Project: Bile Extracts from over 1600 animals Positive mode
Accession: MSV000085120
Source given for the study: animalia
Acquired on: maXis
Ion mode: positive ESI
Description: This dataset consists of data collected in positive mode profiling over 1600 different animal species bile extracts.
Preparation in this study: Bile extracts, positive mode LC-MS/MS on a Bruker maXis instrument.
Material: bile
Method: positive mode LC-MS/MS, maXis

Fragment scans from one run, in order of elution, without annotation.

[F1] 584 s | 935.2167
Large (>15%) | 932.2205, 931.2203, 933.2210
Small (<15%) | 935.2199, 930.2250, 931.9654

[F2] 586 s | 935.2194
Large (>15%) | 932.2217, 931.2219, 933.2209
Small (<15%) | 935.2217, 930.2231, 932.9575

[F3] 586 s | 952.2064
Large (>15%) | 541.1160, 542.1194, 543.1177, 433.0706, 467.1000, 615.1381, 616.1412
Small (<15%) | 507.0895, 468.1011, 544.1152, 434.0774, 469.0979, 617.1327, 359.0513, 435.0706, 508.0939, 509.0834, 211.0199, 137.0016, 470.0944, 618.1369, 285.0398, 542.0081, 545.1136, 543.0357, 360.0607, 466.9949, 545.0754

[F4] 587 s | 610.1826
Large (>15%) | 355.0679, 239.0948, 299.0604, 285.0081, 167.0560, 356.0706, 418.9926, 357.0655, 303.0188, 240.0962
Small (<15%) | 300.0619, 286.0112, 344.9783, 415.0355, 281.0500, 373.0798, 225.0423, 301.0594, 149.0422, 419.9942, 221.0852, 420.9929, 266.9988, 268.9801, 287.0039, 168.0553, 241.0952, 304.0230

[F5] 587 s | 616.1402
Large (>15%) | 616.1363
Small (<15%) | 356.0663, 357.0679, 358.0654, 241.0870, 301.0598, 287.0076, 359.0669, 239.0968, 167.0558, 286.0078, 300.0607, 355.0677, 420.9890, 285.0091, 302.0606, 422.9799, 299.0678, 240.0965, 243.0911, 422.0026, 225.0470, 221.0823, 242.0935, 375.0722, 418.0410, 304.0179, 288.0133

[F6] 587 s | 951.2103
Large (>15%) | 541.1211, 542.1201, 433.0748, 543.1172, 467.0956, 615.1371
Small (<15%) | 434.0781, 468.1008, 507.0920, 616.1431, 435.0804, 617.1367, 544.1177, 469.0857, 359.0491, 508.0889, 542.0407, 509.0872, 540.9781, 211.0216, 618.1411, 136.9983, 285.0429, 470.0931, 615.0280, 545.1174, 543.0054, 541.9618

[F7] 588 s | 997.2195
Large (>15%) | 541.1202, 929.2206, 542.1188, 930.2282, 433.0762, 931.2238, 543.1152, 467.0995, 507.0909, 615.1367, 932.2249, 434.0727
Small (<15%) | 617.1389, 616.1404, 468.0972, 508.0931, 435.0749, 544.1202, 933.2350, 469.0888, 541.0165, 545.1267, 993.2032, 360.0545, 359.0422, 932.1174, 509.0960, 994.1859

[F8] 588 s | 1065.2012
Large (>15%) | 930.2260, 929.2269, 931.2227, 932.2250
Small (<15%) | 933.2111, 541.1162, 929.0887, 934.2247, 433.0583, 930.0722, 543.1155, 928.9905, 226.9432, 542.0878, 542.1246, 932.0598, 931.0703, 929.9899, 931.0258, 270.9847, 467.1100, 540.9739, 617.1249, 468.0850, 615.1332, 434.0714, 294.9370, 508.0122

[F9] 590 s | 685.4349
Large (>15%) | 685.4327
Small (<15%) | 685.1659

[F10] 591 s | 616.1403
Large (>15%) | 616.1396
Small (<15%) | 357.0616, 287.0074, 301.0595, 240.0919, 241.0905, 239.0981, 358.0694, 356.0636, 359.0720, 285.0128, 421.9888, 167.0535, 355.0750, 420.9865, 225.0479, 288.0098, 302.0645, 299.0553, 303.0200, 226.9507, 242.0791, 216.9194, 168.0624, 286.0056, 360.0499, 169.0447, 300.0615

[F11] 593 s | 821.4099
Large (>15%) | 685.4354, 686.4350, 687.4441
Small (<15%) | 226.9541, 158.9675, 685.2948, 282.2863, 615.4425, 615.5026, 157.0896, 687.3815, 218.9207, 688.4745, 638.6027, 686.2812, 616.5103, 686.2419, 158.1968, 162.0461, 216.9199, 300.2861, 619.2604, 359.2231, 153.1461, 687.2248, 640.6345, 640.5359, 265.2434

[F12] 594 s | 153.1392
Large (>15%) | 153.1384
Small (<15%) | 96.0777, 97.0861, 111.0910, 125.1101, 122.0592, 98.0732, 107.0738

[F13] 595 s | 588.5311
Large (>15%) | 588.5286
Small (<15%) | 453.2500, 521.2534, 454.2667, 216.9175, 226.9562, 270.9658, 190.9222, 294.9442, 327.2288, 158.9621

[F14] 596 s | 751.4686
Large (>15%) | 615.4959, 616.4996, 685.4367
Small (<15%) | 615.4099, 226.9511, 686.4402, 216.9259, 617.4993, 686.3950, 544.2742, 158.9637, 616.4098, 226.9263, 687.4251, 749.5570, 421.2415, 381.1993, 201.1498, 411.8837, 687.2882, 616.3348, 685.6229

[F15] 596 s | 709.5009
Large (>15%) | 641.5121, 642.5125, 551.3229, 495.2675, 607.3845
Small (<15%) | 663.4430, 496.2522, 643.5164, 552.3202, 439.2019, 200.9535, 707.1601, 608.3793, 134.9971, 664.4347, 327.2306, 707.2197, 641.6528, 553.3369, 552.2701, 643.4175, 607.3063, 325.1358, 644.5118, 641.3784, 216.9196, 224.0390, 326.2151

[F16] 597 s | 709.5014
Large (>15%) | 641.5104, 642.5192, 551.3260
Small (<15%) | 607.3958, 495.2654, 643.5185, 663.4627, 641.3906, 663.4225, 707.1766, 608.4019, 643.4786, 200.9569, 551.2686, 226.9530, 496.2448, 644.5070, 607.3332, 641.3321, 325.2229, 495.1653, 707.6193, 552.3289, 588.5339, 639.4819, 642.9717, 495.2005, 641.6318

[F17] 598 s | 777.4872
Large (>15%) | 641.5089, 642.5071, 641.4230
Small (<15%) | 643.5250, 226.9510, 589.5289, 200.9543, 158.9714, 371.1082, 707.1406, 161.0075, 184.0744, 216.8344, 642.4025, 175.1430, 355.0778

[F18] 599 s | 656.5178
Large (>15%) | 588.5297, 589.5337
Small (<15%) | 521.2500, 589.3997, 590.4854, 135.0038, 590.5387, 453.2462, 522.2483, 291.1936, 588.3625, 619.2444, 226.9595, 270.9768, 521.1553, 454.2277, 438.3356, 590.4305, 579.3276, 620.2763, 189.0485, 590.2385, 259.1290, 519.2202

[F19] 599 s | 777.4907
Large (>15%) | 641.5062, 642.5172, 641.4219
Small (<15%) | 643.5283, 223.0483, 216.9252, 775.5856, 437.1955, 226.9552, 300.0422, 184.0768, 640.5370, 244.9571, 588.4886, 356.0464, 360.2306, 642.4290, 707.1854, 303.9830, 355.0532, 286.0103

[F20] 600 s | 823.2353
Large (>15%) | 823.2302, 158.9649
Small (<15%) | 226.9492, 357.0735, 685.4460, 299.0652, 589.5400, 588.5375, 641.4596, 620.2875, 355.0761, 685.4047, 588.4675, 616.5052, 225.0399, 360.0332, 373.0878, 686.3859, 686.4514, 216.9147, 270.9830, 300.0592, 589.4913, 432.0800, 619.2645, 590.5618, 135.0021, 301.0688

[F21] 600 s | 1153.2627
Large (>15%) | 1153.2704, 226.9519
Small (<15%) | 355.0570, 588.5194, 429.0952, 371.0941, 352.8982, 362.9084, 420.8838, 354.9008, 422.8792, 216.9222, 357.0624, 359.0077, 589.2314, 430.8987, 573.8541, 359.0343, 372.0986, 542.0825, 294.9392, 430.0721, 732.5059, 373.0982, 615.4927, 494.2838, 589.5328, 356.0529

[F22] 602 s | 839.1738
Large (>15%) | 839.1758
Small (<15%) | 226.9520, 223.0660, 356.0688, 355.0688, 299.0592, 216.9208, 357.0713, 362.9243, 361.0244, 300.0744, 360.0290, 301.0587, 158.9643, 371.0977, 286.0063, 225.0388, 430.9192, 218.9124, 135.0014, 294.9264, 224.0707, 300.0526, 373.0930, 167.0643, 359.0363, 285.0078, 588.5369

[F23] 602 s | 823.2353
Large (>15%) | 823.2366
Small (<15%) | 158.9649, 226.9543, 588.5381, 685.4498, 356.0617, 616.4542, 362.9190, 357.0669, 687.2690, 619.2955, 432.0939, 588.4610, 616.5232, 359.0031, 362.9963, 392.8860, 641.5006, 821.6174, 589.5481, 175.0348, 372.0976, 686.4681, 553.1813, 184.0801, 221.0543, 216.9232, 204.0585

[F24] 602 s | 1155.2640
Large (>15%) | 1155.2578, 1153.2605, 226.9494, 362.9280
Small (<15%) | 430.9181, 589.2090, 294.9331, 216.9308, 200.9586, 270.9758, 1153.0592, 641.5109, 420.8749, 218.9187, 336.9041, 541.0743, 474.9339, 431.9221, 396.9150, 588.5040, 589.5423, 158.9565, 468.0980, 472.9088, 541.1284, 467.1164, 616.4827, 392.9740

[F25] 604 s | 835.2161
Large (>15%) | 355.0666, 299.0614, 223.0631, 359.0311, 371.1004, 356.0720, 226.9523, 285.0100, 225.0442, 301.0531
Small (<15%) | 357.0569, 429.0928, 303.0219, 373.0798, 361.0295, 300.0596, 281.0507, 224.0659, 372.1013, 216.9228, 297.0831, 430.0847, 360.0254, 226.9144, 167.0546, 362.9268, 158.9656, 431.0781

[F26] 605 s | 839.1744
Large (>15%) | 839.1740
Small (<15%) | 226.9529, 355.0696, 357.0679, 299.0604, 223.0601, 356.0691, 300.0556, 359.0249, 373.1019, 430.9098, 224.0561, 285.0058, 360.0216, 371.1017, 225.0642, 372.0875, 301.0603, 361.0219, 158.9632, 362.9254, 358.0712, 225.0283

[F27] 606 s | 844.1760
Large (>15%) | 841.1740, 842.1758, 840.1766, 844.1749
Small (<15%) | 840.9461, 841.6678, 840.6531, 226.9523, 158.9651, 839.9796

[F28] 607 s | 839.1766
Large (>15%) | 839.1756
Small (<15%) | 226.9511, 355.0672, 357.0652, 299.0580, 356.0710, 223.0637, 301.0577, 300.0571, 362.9245, 373.0925, 224.0638, 225.0466, 430.9179, 359.0330, 285.0063, 371.1010, 429.0914

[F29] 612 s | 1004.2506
Large (>15%) | 1004.2470
Small (<15%) | 226.9526, 355.0660, 1001.2179, 1002.2406, 357.0713, 299.0582, 158.9616, 294.9378, 373.0951, 216.9229, 1001.2775, 597.3148, 362.9210, 285.0019, 589.2167, 447.1163, 359.0070, 158.9394, 430.9004, 300.0672, 361.0278, 223.0635, 363.0231, 374.0877, 239.0805, 356.0517, 543.1265

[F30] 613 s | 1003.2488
Large (>15%) | 1003.2464
Small (<15%) | 355.0688, 356.0699, 371.0988, 359.0300, 357.0681, 299.0618, 372.0988, 429.0851, 430.0898, 361.0350, 373.0950, 360.0270, 300.0628, 226.9537, 223.0650, 225.0423, 167.0552, 358.0579, 447.1146, 446.1195, 239.0949, 285.0060, 297.0794, 431.0840

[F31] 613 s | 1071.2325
Large (>15%) | 541.1219, 1003.2438, 1004.2463, 542.1198, 1005.2440, 507.0933, 615.1422, 543.1200, 1006.2390, 467.1020, 508.0955
Small (<15%) | 616.1419, 433.0759, 1007.2420, 581.1079, 617.1447, 544.1229, 509.0964, 582.1116, 434.0836, 468.0952, 689.1626, 469.0992, 618.1395, 510.0904, 226.9510, 359.0588, 583.1145

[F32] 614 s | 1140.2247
Large (>15%) | 1005.2457, 1003.2491, 1004.2501, 1006.2470, 1007.2461, 541.1209
Small (<15%) | 1008.2461, 507.0943, 1004.0983, 542.1201, 543.1257, 615.1249, 226.9489, 581.1174, 582.1132, 1005.0140, 1003.9500, 1009.2450, 1006.0546, 1007.0590, 1007.1265, 1005.9991, 616.1418, 467.0917, 544.1221, 1004.8865, 1003.7523, 581.0858

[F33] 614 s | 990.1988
Large (>15%) | 990.1943
Small (<15%) | 854.6769, 216.9264, 855.5935, 855.6677, 856.6671, 226.9494, 447.1227, 783.5963

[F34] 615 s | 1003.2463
Large (>15%) | 1003.2464
Small (<15%) | 355.0705, 356.0691, 357.0684, 371.0977, 299.0592, 359.0245, 429.0879, 372.1027, 373.0981, 430.0875, 300.0633, 431.0867, 445.1212, 361.0309, 360.0288, 285.0117, 223.0630, 358.0645

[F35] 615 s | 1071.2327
Large (>15%) | 541.1194, 1003.2482, 1004.2466, 542.1203, 1005.2462, 507.0940, 543.1183, 615.1376, 1006.2481, 467.1019, 616.1422, 581.1105
Small (<15%) | 433.0745, 508.0903, 1007.2501, 617.1368, 468.1024, 544.1130, 509.0897, 582.1115, 469.0969, 434.0736, 618.1405, 1008.2487, 689.1605, 690.1578, 359.0525, 583.1055

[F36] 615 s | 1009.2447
Large (>15%) | 1006.2456, 1005.2459, 1007.2448
Small (<15%) | 1009.2465, 1004.2496, 1005.8976, 1004.1191, 1006.9109

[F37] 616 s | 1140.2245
Large (>15%) | 1003.2465, 1004.2435, 1005.2443, 1006.2452, 1007.2425
Small (<15%) | 541.1207, 1008.2465, 542.1254, 507.0968, 543.1208, 1003.0220, 508.0985, 615.1444, 1007.0750, 1009.2448, 467.1023, 509.0931, 617.1482, 433.0778, 1002.9160, 226.9482, 1004.8835, 581.1184, 1006.0219, 544.0992, 1009.2026, 616.1434, 582.1131

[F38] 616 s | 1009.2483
Large (>15%) | 1006.2448, 1005.2463, 1007.2445
Small (<15%) | 1009.2454, 1004.2490, 1005.9354, 226.9490

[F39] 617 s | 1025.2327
Large (>15%) | 541.1202, 542.1232, 615.1374, 467.1056, 507.0933, 616.1482, 543.1184
Small (<15%) | 226.9549, 617.1219, 468.1051, 508.0783, 544.1229, 433.0793, 581.1179, 582.1255, 359.0596, 689.1446, 469.1106, 507.0313, 158.9654, 469.0831, 355.0705, 616.0878, 618.1403, 299.0673, 509.1124, 583.1077, 543.0605

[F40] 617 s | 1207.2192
Large (>15%) | 226.9531, 158.9645, 1005.2497, 541.1194, 1003.2608, 1004.2394, 507.0941, 542.1227, 1006.2444, 508.0833, 543.1103
Small (<15%) | 615.1334, 1006.1985, 509.0906, 1008.2452, 434.0903, 1003.1287, 433.0820, 467.1089, 1007.2305, 227.9479, 617.1633, 581.1147, 541.0517, 616.1607, 470.1075, 359.0691, 1026.2250

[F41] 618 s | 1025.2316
Large (>15%) | 541.1192, 226.9495, 542.1236, 616.1328, 615.1428, 543.1182, 467.0974, 507.0974, 468.0995, 158.9654
Small (<15%) | 433.0730, 581.1114, 544.0976, 509.1016, 359.0533, 617.1434, 508.0972, 294.9399, 469.1044, 362.9340, 689.1630, 211.0201, 540.9767, 137.0044, 690.1445, 545.0942, 617.0787, 435.0394

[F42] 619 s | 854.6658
Large (>15%) | 854.6686
Small (<15%) | 617.4996, 216.9235, 226.9520, 218.9194, 243.9339, 362.9486, 511.2133, 618.5078, 617.4186

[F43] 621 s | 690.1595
Large (>15%) | 690.1641, 226.9541
Small (<15%) | 216.9226, 618.5131, 361.0234, 239.0936, 225.0413, 619.5208, 686.4349, 241.0980, 362.0317, 619.2833, 357.0659, 430.0881, 625.5353, 240.0894, 359.0331, 359.0804, 511.2271, 227.0517, 360.0443, 360.9872, 687.4283, 286.9966, 300.0555, 358.0726, 688.5723, 226.0481

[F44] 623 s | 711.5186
Large (>15%) | 643.5231, 644.5287
Small (<15%) | 226.9531, 645.5551, 327.2286, 643.4465, 200.9556, 709.1935, 453.2532, 643.3627, 708.1619, 511.2192, 510.2910, 692.1759, 620.1572, 485.3949, 521.2427, 326.9766, 507.3081

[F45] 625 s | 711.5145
Large (>15%) | 643.5253, 644.5284
Small (<15%) | 643.4232, 327.2343, 226.9557, 645.5201, 645.4708, 643.3807, 644.4462, 134.9962, 511.2114, 708.1389, 271.9741, 495.1867, 331.1948, 644.3798

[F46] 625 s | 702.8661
Large (>15%) | 226.9507, 362.9253
Small (<15%) | 430.9087, 294.9397, 184.0802, 419.3244, 158.9606, 589.2299, 521.2220, 521.2615, 176.9737, 228.9478, 227.9540, 590.1865, 644.5414, 657.2234, 643.4879, 299.0628, 226.8633, 590.2448, 200.9571, 363.9173, 135.0040, 216.9143, 373.1977, 328.9340, 158.9017

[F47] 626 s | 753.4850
Large (>15%) | 617.5141, 618.5154, 226.9511
Small (<15%) | 158.9633, 135.0024, 619.2960, 619.2518, 619.4960, 216.9206, 688.2729, 134.9872, 687.5523, 293.2998, 617.3804, 200.9503, 326.0255, 508.2842, 620.2928, 313.2960, 319.2252

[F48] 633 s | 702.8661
Large (>15%) | 226.9501, 158.9621
Small (<15%) | 521.2438, 184.0718, 294.9342, 362.9303, 227.9489, 589.2269, 522.2552, 216.9215, 453.2558, 337.2462, 419.3253, 454.2351, 176.0323, 337.2256, 430.9088, 590.2368, 228.9510, 200.9593, 162.0594, 565.2747, 295.9380, 338.2272, 135.0007, 362.0509

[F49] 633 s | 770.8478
Large (>15%) | 226.9515, 158.9624, 362.9224
Small (<15%) | 430.9151, 294.9348, 643.5288, 135.0009, 565.2809, 200.9528, 228.9617, 295.9422, 644.5198, 589.2538, 160.0342, 468.9959, 705.5937, 499.2458, 237.0775

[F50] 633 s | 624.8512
Large (>15%) | 622.0270, 226.9530, 216.9217, 158.9647, 623.0230, 540.0152
Small (<15%) | 200.9552, 477.9868, 218.9216, 393.9675, 558.0288, 413.9788, 331.9592, 622.9479, 511.2149, 421.2403, 393.9263, 176.0539, 144.9477, 621.8436, 333.9514, 309.9352, 350.0284, 311.2491, 311.2928, 299.0800, 422.8607, 453.2316

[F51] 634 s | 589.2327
Large (>15%) | 587.5414, 453.2603, 521.2435
Small (<15%) | 454.2671, 226.9326, 522.2288, 135.0032, 184.8900, 182.9899, 326.8936, 134.0226, 158.9631, 452.2548
